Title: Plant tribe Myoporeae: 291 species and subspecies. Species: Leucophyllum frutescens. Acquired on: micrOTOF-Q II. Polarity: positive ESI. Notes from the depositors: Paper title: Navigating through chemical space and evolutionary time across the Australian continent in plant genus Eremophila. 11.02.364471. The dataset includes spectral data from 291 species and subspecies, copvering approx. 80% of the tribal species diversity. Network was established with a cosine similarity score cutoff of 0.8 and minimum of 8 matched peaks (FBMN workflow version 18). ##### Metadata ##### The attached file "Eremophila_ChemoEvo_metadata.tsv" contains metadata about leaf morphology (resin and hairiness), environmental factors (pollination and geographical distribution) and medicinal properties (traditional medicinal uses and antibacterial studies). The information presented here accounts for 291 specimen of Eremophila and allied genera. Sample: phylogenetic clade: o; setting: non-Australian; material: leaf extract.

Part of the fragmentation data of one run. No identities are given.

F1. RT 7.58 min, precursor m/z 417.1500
121.0599 6, 153.0561 100, 153.1259 5, 154.0553 11, 181.0867 9, 191.0736 5, 195.0649 63, 196.0670 8, 209.0785 5, 328.0739 5, 330.1056 7, 330.2228 4, 381.1269 6

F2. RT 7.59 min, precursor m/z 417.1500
121.0986 5, 127.0735 5, 138.0307 4, 153.0543 100, 154.0622 10, 165.0568 5, 181.0528 10, 181.0786 16, 195.0667 73, 196.0665 10, 204.0856 5, 209.0743 4, 212.1094 4, 247.0982 5, 368.1166 6, 371.1943 4, 381.1332 11

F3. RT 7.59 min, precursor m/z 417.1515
79.0512 4, 107.0485 3, 153.0548 100, 154.0598 8, 167.0703 6, 181.0420 4, 181.0881 9, 195.0666 61, 196.0651 12, 196.0980 6, 219.1062 4, 235.0957 7, 247.0990 3, 330.1096 4, 331.1104 3, 354.1202 3, 381.1331 4, 387.1237 4

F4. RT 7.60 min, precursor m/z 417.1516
93.0868 3, 107.0488 6, 138.0273 3, 153.0546 100, 154.0585 11, 155.0649 3, 167.0657 4, 181.0853 8, 195.0646 49, 196.0703 16, 209.0774 6, 247.1030 4, 337.1000 4, 340.1415 3, 344.1241 3, 381.1211 3, 382.1400 4, 399.1363 5

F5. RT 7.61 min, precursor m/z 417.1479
107.0495 5, 153.0547 100, 154.0584 12, 161.0554 4, 163.0799 4, 167.0647 8, 179.0633 4, 181.0850 6, 191.0719 4, 195.0653 69, 196.0658 9, 205.0854 4, 209.0802 4, 209.2040 4, 219.0657 5, 235.1001 6, 240.0950 5, 417.1533 4

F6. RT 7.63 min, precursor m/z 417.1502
107.0503 6, 121.1002 4, 153.0546 100, 154.0561 10, 167.0805 7, 181.0879 9, 182.0957 3, 195.0652 70, 196.0742 8, 211.0880 3, 247.0983 8, 308.1112 3, 344.1213 4, 357.1418 3, 368.1207 3, 381.1435 5, 399.1374 3, 400.1932 3

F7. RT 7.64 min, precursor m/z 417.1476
107.0484 7, 136.0621 3, 153.0543 100, 153.1133 4, 154.0575 10, 167.0744 3, 181.0888 8, 195.0656 65, 196.0672 8, 203.0757 4, 209.0865 5, 211.1040 4, 217.0847 3, 247.0903 6, 248.1003 3, 249.1097 3, 343.1220 3, 381.1361 5

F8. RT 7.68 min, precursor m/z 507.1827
97.0256 3, 145.0259 3, 177.0537 100, 178.0555 12, 339.1039 33, 340.1100 13, 341.1125 4

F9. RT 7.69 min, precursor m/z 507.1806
81.0266 2, 97.0279 2, 99.0441 2, 145.0364 2, 151.0742 2, 177.0542 100, 178.0599 13, 195.0592 4, 331.0766 2, 339.1043 30, 340.1123 5, 340.2274 2

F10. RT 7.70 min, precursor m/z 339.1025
81.0319 2, 85.0275 2, 86.0277 1, 89.0386 3, 97.0273 5, 117.0337 4, 145.0286 29, 146.0321 3, 147.0400 1, 149.0580 3, 149.0872 1, 150.0592 1, 177.0543 100, 178.0564 10, 179.0608 1, 195.0623 4

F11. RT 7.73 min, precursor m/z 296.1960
69.0329 24, 91.0517 6, 93.0771 7, 103.0515 9, 117.0710 5, 121.0648 100, 122.0713 7, 123.0667 4, 127.0390 12, 176.1434 89, 177.0761 5, 177.1508 10, 181.0939 6, 202.0979 17, 203.0636 5, 204.0588 4, 217.0835 4, 233.1242 5

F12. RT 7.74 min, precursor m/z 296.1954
69.0331 15, 93.0702 7, 103.0542 7, 121.0644 100, 122.0666 17, 127.0360 11, 167.0694 4, 176.1425 71, 177.1454 12, 188.0878 3, 202.0981 11, 218.0906 3, 233.1282 4

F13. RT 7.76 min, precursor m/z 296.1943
69.0325 9, 77.0351 7, 91.0536 5, 93.0674 7, 103.0542 6, 121.0649 100, 121.1086 4, 122.0735 5, 127.0374 8, 176.1443 60, 177.1504 7, 187.0776 4, 202.1039 4, 296.1973 23

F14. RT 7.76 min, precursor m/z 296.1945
69.0319 10, 77.0410 4, 91.0508 7, 93.0743 6, 103.0496 8, 103.0706 4, 121.0643 100, 122.0662 6, 127.0395 15, 159.0711 4, 176.1431 79, 177.1439 8, 181.0883 3, 202.1028 4, 296.1982 21

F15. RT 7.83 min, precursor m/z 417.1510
153.0558 62, 154.0649 9, 159.0428 12, 166.0623 21, 167.0352 53, 168.0347 13, 181.0845 100, 182.0846 21, 182.1224 10, 195.0638 49, 205.1139 7, 219.0730 6, 221.0804 6, 233.1266 6, 344.1245 7, 381.1383 9, 387.1412 8, 417.1529 6

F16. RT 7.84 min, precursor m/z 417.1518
123.0764 5, 153.0545 52, 159.0439 9, 166.0621 6, 167.0337 52, 168.0392 6, 181.0849 100, 182.0862 9, 191.0724 4, 193.1133 5, 195.0665 29, 196.0659 7, 219.0691 10, 247.0898 5, 372.1418 5, 381.1413 8, 399.1407 9, 400.1437 5

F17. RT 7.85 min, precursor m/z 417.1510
138.0288 3, 148.0611 4, 153.0540 40, 154.0540 5, 159.0447 13, 166.0599 19, 167.0324 70, 168.0419 9, 181.0860 100, 182.0893 11, 195.0656 18, 219.0698 7, 277.1619 5, 338.1115 4, 344.1214 5, 381.1334 8, 387.1440 5, 399.1467 4

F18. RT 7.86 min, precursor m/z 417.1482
153.0538 51, 166.0632 21, 167.0330 100, 168.0374 11, 181.0492 12, 181.0857 89, 182.0875 10, 183.0874 7, 191.0664 4, 195.0661 22, 203.0647 5, 219.0879 6, 297.1089 4, 340.1177 5, 357.1281 4, 369.1509 4, 381.1397 8, 399.1457 7

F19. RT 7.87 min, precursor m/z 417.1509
136.0564 3, 153.0550 33, 166.0636 19, 167.0331 79, 168.0357 7, 181.0480 7, 181.0851 100, 182.0883 14, 191.0711 3, 195.0666 12, 219.0654 4, 231.0995 3, 345.1251 4, 350.1031 3, 368.1201 3, 381.1290 8, 387.1397 3, 399.1466 5

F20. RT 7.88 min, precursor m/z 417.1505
136.0512 4, 153.0553 20, 159.0406 3, 166.0630 12, 167.0343 73, 167.1070 5, 168.0321 6, 181.0853 100, 182.0912 6, 195.0672 13, 196.0652 3, 219.0623 5, 219.0993 4, 350.1003 3, 368.1143 3, 371.1587 5, 381.1325 5, 399.1340 5

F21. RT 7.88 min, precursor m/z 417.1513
153.0528 33, 154.0594 7, 166.0621 26, 167.0335 100, 168.0426 7, 169.0407 4, 181.0847 97, 182.0892 13, 183.0664 6, 195.0651 12, 205.0797 4, 219.0613 7, 219.0984 4, 344.1335 4, 350.1103 5, 369.1299 4, 381.1297 9, 399.1595 4

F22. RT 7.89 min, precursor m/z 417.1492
107.0464 2, 123.0803 2, 153.0530 30, 157.0491 2, 166.0637 14, 166.1296 2, 167.0340 81, 168.0376 8, 181.0869 100, 182.0869 12, 195.0639 15, 219.0753 3, 340.1355 2, 349.1129 3, 350.1178 2, 357.1226 2, 381.1281 10, 399.1458 5

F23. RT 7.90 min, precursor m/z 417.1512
139.0406 3, 153.0541 35, 166.0626 19, 167.0337 87, 168.0370 11, 169.0439 3, 181.0863 100, 182.0904 14, 195.0680 8, 196.0639 3, 345.1359 2, 350.1105 3, 368.1208 3, 371.1479 3, 372.1570 3, 381.1281 15, 382.1351 3, 399.1456 4

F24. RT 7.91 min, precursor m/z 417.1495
107.0535 3, 136.0521 4, 153.0557 20, 154.0549 4, 159.0401 3, 166.0632 25, 167.0334 86, 168.0446 6, 181.0868 100, 182.0876 16, 195.0649 15, 249.1418 3, 344.1271 3, 350.1505 3, 371.1481 4, 381.1353 9, 382.1295 4, 399.1375 3

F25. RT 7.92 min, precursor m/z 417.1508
136.0496 5, 139.0397 3, 153.0533 29, 154.0543 3, 165.0670 3, 166.0619 21, 167.0341 100, 168.0362 5, 181.0855 91, 182.0891 12, 195.0647 10, 205.0955 3, 221.0790 2, 231.0990 4, 368.1145 3, 371.1503 3, 381.1489 9, 399.1429 5

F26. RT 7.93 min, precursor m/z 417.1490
136.0527 3, 153.0548 23, 166.0635 19, 167.0338 73, 168.0379 10, 181.0855 100, 182.0888 10, 183.0882 3, 193.0491 3, 195.0636 11, 325.1237 2, 350.1178 3, 357.1225 3, 368.1298 3, 371.1436 2, 381.1335 8, 386.1360 2, 399.1429 3

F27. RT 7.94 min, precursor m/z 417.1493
136.0537 3, 153.0535 28, 166.0618 21, 167.0342 92, 168.0387 7, 181.0859 100, 182.0880 14, 183.0747 2, 195.0639 13, 205.0900 2, 211.0621 2, 340.1363 3, 344.1268 4, 350.0990 2, 371.1467 4, 381.1353 9, 382.1391 2, 399.1341 3

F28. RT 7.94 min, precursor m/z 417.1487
139.0400 3, 153.0541 23, 154.0567 5, 157.0471 3, 159.0438 3, 166.0618 17, 167.0329 98, 168.0388 10, 169.0438 3, 181.0846 100, 182.0901 13, 195.0642 9, 205.0951 3, 219.0931 3, 307.1069 3, 381.1345 8, 382.1315 3, 399.1480 3

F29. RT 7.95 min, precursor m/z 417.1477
136.0481 3, 153.0542 20, 157.0486 2, 166.0614 18, 167.0337 98, 168.0356 12, 181.0482 8, 181.0858 100, 182.0884 15, 195.0617 9, 207.0956 2, 211.0540 2, 221.0729 2, 366.1120 2, 369.1326 2, 371.1496 4, 381.1341 8, 399.1465 4

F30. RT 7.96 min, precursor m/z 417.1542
136.0488 5, 153.0536 17, 166.0608 19, 167.0339 89, 168.0346 7, 181.0859 100, 182.0890 12, 195.0644 9, 205.0870 2, 211.0665 2, 219.1007 2, 340.1213 2, 344.1647 2, 350.1077 3, 371.1506 2, 372.1430 3, 381.1311 7, 399.1475 3

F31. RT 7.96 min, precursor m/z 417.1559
136.0490 3, 153.0559 16, 166.0622 20, 167.0336 100, 168.0371 7, 169.0357 2, 181.0849 94, 182.0891 11, 191.0681 3, 195.0664 10, 219.0963 3, 340.1282 3, 344.1359 4, 350.1132 4, 357.1371 3, 381.1258 6, 382.1409 4, 399.1428 5

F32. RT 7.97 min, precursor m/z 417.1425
136.0522 2, 153.0536 26, 154.0573 2, 166.0605 26, 167.0345 100, 168.0380 10, 181.0855 100, 182.0848 10, 191.0661 5, 195.0684 5, 219.1082 3, 321.1092 2, 344.1236 2, 351.1105 2, 371.1449 3, 381.1311 7, 382.1416 3, 399.1382 5

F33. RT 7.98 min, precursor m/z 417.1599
107.0441 2, 136.0505 5, 139.0389 3, 153.0555 22, 165.0549 3, 166.0627 20, 167.0336 91, 168.0334 12, 181.0844 100, 182.0903 9, 183.0658 3, 191.0718 3, 195.0670 9, 344.0957 2, 350.1064 3, 366.1557 3, 371.1454 3, 381.1301 8

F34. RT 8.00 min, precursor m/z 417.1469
136.0518 3, 153.0545 24, 154.0553 8, 166.0627 18, 167.0330 100, 168.0362 12, 181.0858 99, 182.0899 12, 183.0946 4, 191.0699 5, 195.0652 15, 205.0822 3, 209.0814 4, 219.0974 5, 369.1271 3, 371.1367 4, 381.1334 10, 382.1437 4

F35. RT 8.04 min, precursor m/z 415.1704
107.0517 4, 153.0535 38, 154.0570 5, 166.0617 17, 167.0338 70, 168.0375 6, 181.0857 100, 182.0882 6, 187.0744 5, 191.0740 4, 195.0620 18, 203.0950 4, 231.0975 4, 344.1211 4, 350.1445 5, 369.1323 4, 381.1428 5, 399.1213 4

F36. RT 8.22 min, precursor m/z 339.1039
69.0338 6, 71.0192 6, 91.0551 5, 145.0270 19, 177.0545 100, 178.0605 11, 179.0759 5

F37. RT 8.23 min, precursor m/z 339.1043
97.0243 6, 117.0663 5, 145.0287 20, 177.0532 100, 178.0604 10

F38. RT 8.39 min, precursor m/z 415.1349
165.0535 100, 166.0540 15, 167.0717 11, 168.0686 5, 179.0321 29, 180.0351 5, 195.0633 6, 196.0637 5, 205.0851 17, 206.0823 5, 219.0671 14, 233.0759 7, 247.0559 16, 325.1126 5, 355.1147 9, 385.1312 38, 385.2313 8, 386.1324 12

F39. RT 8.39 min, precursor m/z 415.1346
139.0759 7, 151.0772 9, 153.0571 7, 165.0554 100, 166.0572 20, 167.0683 22, 179.0370 29, 181.0515 9, 195.0665 6, 205.0852 22, 206.0897 6, 219.0671 15, 220.0645 7, 233.0748 14, 247.0546 7, 385.1215 38, 385.2010 7, 386.1329 10

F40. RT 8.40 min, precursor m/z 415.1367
136.0479 4, 139.0707 5, 151.0763 7, 153.0572 6, 165.0544 100, 166.0544 5, 167.0679 14, 177.0841 4, 179.0370 28, 191.0654 5, 195.0602 4, 205.0891 12, 219.0677 17, 220.0662 4, 233.0826 8, 247.0685 5, 385.1292 41, 386.1309 11

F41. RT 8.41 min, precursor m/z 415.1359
139.0740 4, 153.0546 7, 165.0549 100, 166.0709 9, 167.0692 13, 177.0889 7, 179.0336 38, 180.0397 4, 181.1249 4, 195.0656 4, 205.0854 12, 219.0652 17, 233.0820 8, 239.1294 3, 247.0596 7, 355.1213 5, 385.1290 37, 386.1290 6

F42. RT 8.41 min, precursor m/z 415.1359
79.0486 3, 151.0752 9, 153.0528 13, 165.0547 100, 166.0549 5, 167.0720 10, 177.0955 6, 179.0314 33, 180.0350 3, 191.0735 3, 205.0832 20, 219.0682 16, 233.0848 4, 247.0574 5, 355.1166 3, 385.1292 29, 386.1302 9, 387.1512 4

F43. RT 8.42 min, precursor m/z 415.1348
139.0794 4, 151.0750 7, 165.0550 100, 166.0580 6, 167.0703 16, 177.0911 5, 179.0340 26, 181.0543 4, 181.0784 6, 195.0646 5, 205.0836 22, 219.0623 19, 233.0758 11, 247.0607 8, 354.1247 4, 355.1190 9, 385.1288 40, 386.1263 11

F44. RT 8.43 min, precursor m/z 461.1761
121.0641 5, 123.1204 6, 166.0594 12, 166.0883 7, 169.0822 7, 179.0403 7, 181.0838 100, 182.0905 6, 182.1280 5, 195.0666 51, 196.0606 9, 196.0916 6, 219.0978 7, 235.0925 16, 235.1639 5, 247.0998 9, 248.0940 6, 431.1567 5

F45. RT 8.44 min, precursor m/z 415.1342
151.0714 12, 153.0497 15, 165.0540 100, 166.0591 18, 167.0683 15, 177.0962 6, 179.0335 47, 181.0395 4, 205.0811 16, 219.0645 22, 220.0626 4, 233.0815 6, 247.0567 4, 340.0875 4, 355.1253 6, 385.1274 39, 385.2342 5, 386.1282 10

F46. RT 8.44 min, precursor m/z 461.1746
166.0605 10, 169.1169 5, 177.0495 7, 181.0851 100, 181.1643 5, 182.0857 8, 195.0658 68, 196.0658 14, 197.0806 8, 197.1120 8, 219.1148 12, 235.1013 9, 245.0634 6, 247.1016 24, 248.0979 7, 263.0873 15, 369.2246 5, 431.1526 10

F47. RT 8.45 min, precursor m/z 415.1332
137.0544 6, 151.0765 13, 153.0533 9, 165.0540 100, 166.0556 19, 167.0719 11, 177.0869 10, 179.0338 58, 180.0408 9, 181.0533 9, 193.0592 6, 205.0840 17, 219.0661 29, 220.0630 6, 233.0827 18, 247.0685 9, 385.1266 39, 386.1323 11

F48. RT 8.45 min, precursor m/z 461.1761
163.0683 5, 166.0578 12, 167.0670 7, 181.0848 100, 182.0904 12, 195.0652 53, 196.0736 4, 197.0834 5, 219.1457 5, 225.0556 4, 235.0963 10, 247.0965 17, 248.1011 5, 263.0914 4, 265.1031 4, 431.1678 8, 432.2246 4, 443.1729 6

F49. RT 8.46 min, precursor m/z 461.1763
166.0609 16, 169.0847 4, 179.0434 4, 181.0853 100, 182.0874 9, 195.0641 74, 196.0701 7, 220.1041 4, 221.0816 5, 235.0938 8, 243.1202 4, 247.0940 19, 263.0902 4, 264.1018 4, 397.1557 4, 431.1537 10, 443.1679 7, 443.2379 5

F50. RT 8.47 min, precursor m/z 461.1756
163.0987 3, 166.0641 10, 169.0882 7, 181.0865 100, 182.0883 11, 195.0650 66, 196.0701 5, 197.0738 5, 207.0976 4, 219.0977 6, 235.1069 10, 247.0972 22, 247.2495 4, 263.0910 7, 264.0893 4, 275.0970 5, 328.1352 4, 401.1712 3

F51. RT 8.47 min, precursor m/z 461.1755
166.0619 25, 167.0852 9, 169.0865 5, 179.0324 4, 181.0862 100, 182.0887 11, 195.0670 66, 196.0710 9, 219.0959 9, 235.0909 19, 247.0955 11, 248.0962 4, 275.0964 5, 293.0994 4, 431.1787 6, 431.2326 5, 443.1636 6, 444.1823 4

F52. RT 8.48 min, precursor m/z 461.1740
97.0385 6, 135.1169 3, 166.0609 17, 167.0678 5, 169.0862 4, 181.0852 100, 182.0901 10, 195.0646 69, 196.0633 10, 207.1071 5, 219.1088 4, 235.0966 14, 247.0973 21, 263.0927 7, 275.0918 5, 425.1587 4, 431.1595 6, 443.1719 5

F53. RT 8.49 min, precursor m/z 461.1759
166.0623 17, 167.0668 6, 181.0849 100, 182.0874 8, 195.0670 51, 195.1500 4, 196.0690 7, 219.1004 7, 221.1081 8, 235.0930 17, 247.0969 23, 248.0985 8, 263.0922 7, 275.0909 4, 304.0833 4, 397.1781 4, 431.1679 6, 443.1743 7

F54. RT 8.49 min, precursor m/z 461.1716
97.0256 4, 152.0562 5, 166.0591 14, 181.0864 100, 182.0933 11, 195.0637 54, 196.0743 6, 219.1629 4, 221.0862 3, 235.0984 10, 236.1202 3, 237.1218 3, 247.0992 18, 263.0969 6, 265.1062 4, 293.1010 4, 431.1677 7, 443.1586 6

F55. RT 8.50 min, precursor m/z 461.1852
97.0305 6, 166.0636 14, 179.0416 4, 181.0858 100, 182.0853 12, 195.0647 57, 196.0738 8, 197.0815 5, 206.0891 5, 219.0967 8, 221.0823 4, 235.0937 12, 247.0956 24, 263.0926 8, 275.0991 8, 293.1442 5, 431.1599 9, 443.1511 5

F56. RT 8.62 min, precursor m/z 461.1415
165.0556 15, 166.0596 15, 179.0366 12, 181.0848 100, 182.0928 13, 195.0652 99, 196.0733 14, 206.1171 7, 207.0623 7, 207.0905 6, 221.0773 11, 223.1005 8, 235.0981 12, 237.0690 6, 247.1062 16, 263.0904 12, 309.3517 7, 415.1569 6

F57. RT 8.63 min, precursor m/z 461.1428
97.0247 12, 165.0612 12, 166.0650 8, 173.0569 5, 179.0330 25, 181.0854 100, 182.0916 7, 195.0669 64, 196.0685 13, 207.0790 7, 223.0928 7, 235.0936 15, 245.0431 5, 247.0923 14, 263.0890 5, 285.0627 5, 431.1646 6, 443.1699 5

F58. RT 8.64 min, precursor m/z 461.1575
165.0573 22, 166.0597 21, 179.0341 24, 181.0868 79, 182.0906 7, 195.0639 100, 196.0675 10, 197.0828 5, 207.0686 5, 223.1002 13, 225.0683 6, 235.0981 15, 237.0754 8, 247.1054 17, 263.0903 7, 275.0884 7, 293.1015 8, 394.1107 6

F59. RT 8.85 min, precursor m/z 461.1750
166.0600 15, 177.0523 5, 181.0862 58, 182.0828 15, 195.0648 100, 196.0684 11, 197.0775 8, 207.1004 10, 235.0951 58, 236.0952 16, 247.1027 6, 263.0898 33, 264.0941 8, 361.1694 5, 370.1508 5, 401.1340 5, 431.1653 38, 432.1782 14

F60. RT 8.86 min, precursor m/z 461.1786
97.0268 5, 166.0609 11, 169.0851 6, 181.0862 85, 182.0974 4, 195.0649 100, 196.0698 11, 197.0816 7, 207.1085 9, 235.0980 60, 236.0985 18, 247.0918 8, 263.0890 37, 264.0930 5, 385.1549 5, 401.1536 6, 431.1696 56, 432.1761 14

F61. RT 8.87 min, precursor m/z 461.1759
166.0633 9, 169.0874 6, 181.0856 77, 182.0872 9, 195.0653 100, 196.0670 7, 197.0824 7, 207.0962 5, 221.0798 3, 235.0955 71, 236.1005 8, 263.0899 26, 264.0902 6, 370.1332 3, 385.1774 3, 401.1776 3, 431.1677 37, 432.1721 11

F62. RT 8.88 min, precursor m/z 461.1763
166.0598 4, 169.0854 10, 181.0855 89, 182.0896 7, 195.0661 100, 196.0693 10, 197.0764 6, 207.1006 8, 235.0964 76, 236.0991 14, 263.0917 26, 264.0995 3, 370.1319 2, 385.1634 3, 401.1614 4, 431.1682 46, 432.1707 13, 433.1783 3

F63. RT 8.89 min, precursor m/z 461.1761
154.0615 3, 166.0607 12, 167.0746 2, 169.0857 8, 181.0862 86, 182.0892 11, 195.0652 100, 196.0669 13, 197.0792 11, 207.1005 9, 235.0968 84, 236.0974 13, 263.0908 34, 264.0942 5, 385.1664 3, 401.1522 3, 431.1705 47, 432.1719 16

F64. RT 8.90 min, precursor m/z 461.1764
166.0633 12, 169.0836 9, 176.0848 3, 181.0849 77, 182.0892 9, 195.0648 100, 196.0680 8, 197.0772 5, 207.1034 9, 235.0969 77, 236.1014 11, 263.0904 31, 264.0912 5, 385.1644 4, 401.1551 4, 431.1714 47, 432.1785 12, 461.1793 3

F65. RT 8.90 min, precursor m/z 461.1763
166.0616 8, 169.0867 7, 176.0828 2, 181.0858 73, 182.0896 9, 195.0649 100, 196.0674 11, 197.0793 6, 207.1018 6, 235.0971 80, 236.0976 11, 247.0962 4, 263.0915 36, 264.0959 4, 354.1478 2, 401.1557 4, 431.1685 49, 432.1716 13

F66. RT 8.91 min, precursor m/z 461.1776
166.0625 8, 169.0865 6, 181.0862 77, 182.0895 9, 195.0647 100, 196.0697 8, 197.0823 8, 207.1028 6, 235.0957 73, 236.1015 10, 263.0911 31, 264.0933 6, 370.1438 2, 385.1565 2, 401.1537 3, 431.1690 43, 432.1740 10, 433.1751 2

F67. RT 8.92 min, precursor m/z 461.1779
166.0637 10, 169.0865 7, 181.0862 68, 182.0888 9, 195.0646 100, 196.0706 10, 197.0821 7, 205.0836 2, 207.1013 5, 235.0961 77, 236.0997 9, 247.1011 3, 263.0897 27, 264.0926 4, 385.1627 3, 401.1555 3, 431.1686 47, 432.1752 14

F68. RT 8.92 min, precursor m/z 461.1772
166.0633 10, 169.0860 7, 181.0854 81, 182.0910 6, 195.0650 100, 196.0683 9, 197.0790 12, 204.0749 3, 207.1029 5, 235.0954 81, 236.0990 10, 247.0944 4, 263.0915 34, 264.0943 6, 385.1614 4, 431.1685 50, 432.1747 14, 433.1630 3

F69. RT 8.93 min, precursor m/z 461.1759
166.0611 6, 169.0838 7, 181.0858 81, 182.0911 5, 195.0642 100, 196.0681 9, 197.0815 9, 207.1022 5, 235.0958 67, 236.1002 10, 247.1028 2, 263.0916 26, 264.0931 6, 370.1376 3, 385.1594 3, 401.1523 3, 431.1698 44, 432.1692 11

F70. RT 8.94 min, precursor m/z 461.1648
166.0615 10, 169.0862 6, 181.0865 78, 182.0878 8, 195.0651 100, 196.0710 11, 197.0758 8, 207.1030 7, 235.0961 86, 236.1026 13, 247.1014 4, 263.0894 33, 264.0921 5, 370.1410 3, 385.1674 3, 401.1595 3, 431.1707 45, 432.1712 17

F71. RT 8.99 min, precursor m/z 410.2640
121.0676 15, 122.0676 4, 226.1371 3, 253.2033 4, 272.1979 8, 290.2140 20, 291.2173 4, 354.1463 4, 410.2677 100

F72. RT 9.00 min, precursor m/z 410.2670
121.0648 17, 122.0653 4, 272.1944 3, 290.2094 25, 291.2119 4, 410.2690 100

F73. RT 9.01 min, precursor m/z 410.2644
121.0648 21, 272.2047 7, 290.2109 28, 290.2950 3, 410.2684 100

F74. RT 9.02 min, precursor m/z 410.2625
121.0636 100, 122.0683 15, 272.1982 21, 290.2099 81, 291.2146 24, 292.2396 13
